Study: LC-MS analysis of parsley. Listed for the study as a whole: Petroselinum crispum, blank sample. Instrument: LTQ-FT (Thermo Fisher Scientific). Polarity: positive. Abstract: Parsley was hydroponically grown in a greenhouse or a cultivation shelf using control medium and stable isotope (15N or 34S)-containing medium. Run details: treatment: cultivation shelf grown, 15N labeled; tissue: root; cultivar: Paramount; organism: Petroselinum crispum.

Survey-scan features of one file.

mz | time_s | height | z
851.312 | 3483 | 2.3e4 | -
774.295 | 3483 | 1.6e4 | -
627.251 | 3494 | 3.8e4 | -
516.973 | 3494 | 2.4e4 | -
777.301 | 3500 | 1.5e5 | 1
605.264 | 3500 | 1.1e5 | -
629.265 | 3500 | 4.8e4 | -
667.317 | 3500 | 4.6e4 | -
599.254 | 3506 | 1.1e5 | -
612.646 | 3506 | 1.7e4 | -
614.302 | 3511 | 3.3e4 | -
962.245 | 3511 | 2.6e4 | -
967.434 | 3511 | 2.1e4 | -
787.294 | 3517 | 1.1e5 | 1
786.290 | 3517 | 3.1e4 | -
473.186 | 3523 | 1.9e4 | -
729.308 | 3528 | 6.1e4 | -
377.258 | 3543 | 5.5e4 | -
374.162 | 3543 | 4.4e4 | -
563.836 | 3543 | 1.6e4 | -
481.132 | 3543 | 1.3e4 | -
570.247 | 3548 | 6.8e4 | -
568.244 | 3548 | 2.8e4 | -
847.083 | 3548 | 1.2e4 | -
627.251 | 3553 | 1.3e5 | -
567.228 | 3553 | 4.6e4 | -
787.310 | 3559 | 6.3e4 | -
652.156 | 3559 | 1.7e4 | -
651.286 | 3564 | 7.9e4 | -
584.241 | 3564 | 5.5e4 | -
747.090 | 3564 | 1.8e4 | -
631.280 | 3575 | 6.1e4 | -
479.190 | 3575 | 5.7e4 | -
357.132 | 3575 | 4.2e4 | -
518.837 | 3580 | 1.5e4 | -
729.278 | 3585 | 4.3e4 | -
786.298 | 3591 | 9.1e4 | -
617.264 | 3591 | 7.9e4 | 1
565.154 | 3591 | 2.2e4 | -
745.270 | 3597 | 1.5e5 | 1
403.310 | 3597 | 1.4e5 | -
561.192 | 3597 | 1.8e4 | -
1124.112 | 3602 | 2.0e4 | -
1127.632 | 3608 | 1.7e4 | -
715.291 | 3608 | 1.2e4 | -
401.234 | 3613 | 1.2e5 | -
771.307 | 3613 | 9.8e4 | -
584.242 | 3613 | 5.6e4 | -
843.098 | 3613 | 2.5e4 | -
677.024 | 3613 | 1.8e4 | -
355.229 | 3613 | 1.4e4 | -
279.208 | 3618 | 1.2e5 | -
601.270 | 3618 | 7.0e4 | -
640.280 | 3618 | 6.5e4 | -
835.318 | 3618 | 5.5e4 | -
847.063 | 3618 | 1.5e4 | -
819.262 | 3618 | 1.1e4 | -
652.162 | 3618 | 1.1e4 | -
833.300 | 3623 | 7.3e4 | 1
964.827 | 3623 | 2.9e4 | -
777.302 | 3623 | 1.8e4 | -
748.646 | 3623 | 1.7e4 | -
673.221 | 3623 | 1.7e4 | -
629.264 | 3629 | 1.3e5 | -
1034.323 | 3635 | 9.7e4 | -
800.276 | 3635 | 7.4e4 | -
775.286 | 3641 | 6.5e4 | 1
786.297 | 3641 | 5.9e4 | -
469.255 | 3641 | 2.1e4 | -
441.274 | 3653 | 6.2e4 | -
806.303 | 3653 | 4.1e4 | -
198.185 | 3653 | 2.7e4 | -
835.312 | 3658 | 4.8e4 | -
599.253 | 3664 | 1.5e5 | 1
581.246 | 3664 | 4.7e4 | -
598.258 | 3664 | 1.2e4 | -
807.296 | 3664 | 1.1e4 | -
587.254 | 3677 | 2.6e4 | -
729.274 | 3682 | 1.3e5 | -
745.269 | 3682 | 1.0e5 | 1
977.300 | 3687 | 6.4e4 | 1
959.689 | 3687 | 1.7e4 | -
699.302 | 3692 | 3.6e4 | -
675.748 | 3692 | 1.5e4 | -
271.059 | 3692 | 1.2e4 | -
631.279 | 3702 | 3.1e4 | -
469.201 | 3702 | 2.8e4 | -
327.270 | 3702 | 1.1e4 | -
343.266 | 3702 | 1.1e4 | -
629.266 | 3712 | 2.9e4 | -
643.283 | 3720 | 1.2e5 | -
518.837 | 3723 | 1.2e5 | -
439.204 | 3726 | 1.5e5 | -
569.488 | 3726 | 1.4e5 | -
677.022 | 3726 | 1.1e5 | -
563.836 | 3726 | 1.0e5 | -
561.193 | 3728 | 1.6e5 | -
421.196 | 3728 | 1.5e5 | -
1127.647 | 3728 | 1.5e5 | -
407.232 | 3728 | 1.5e5 | -
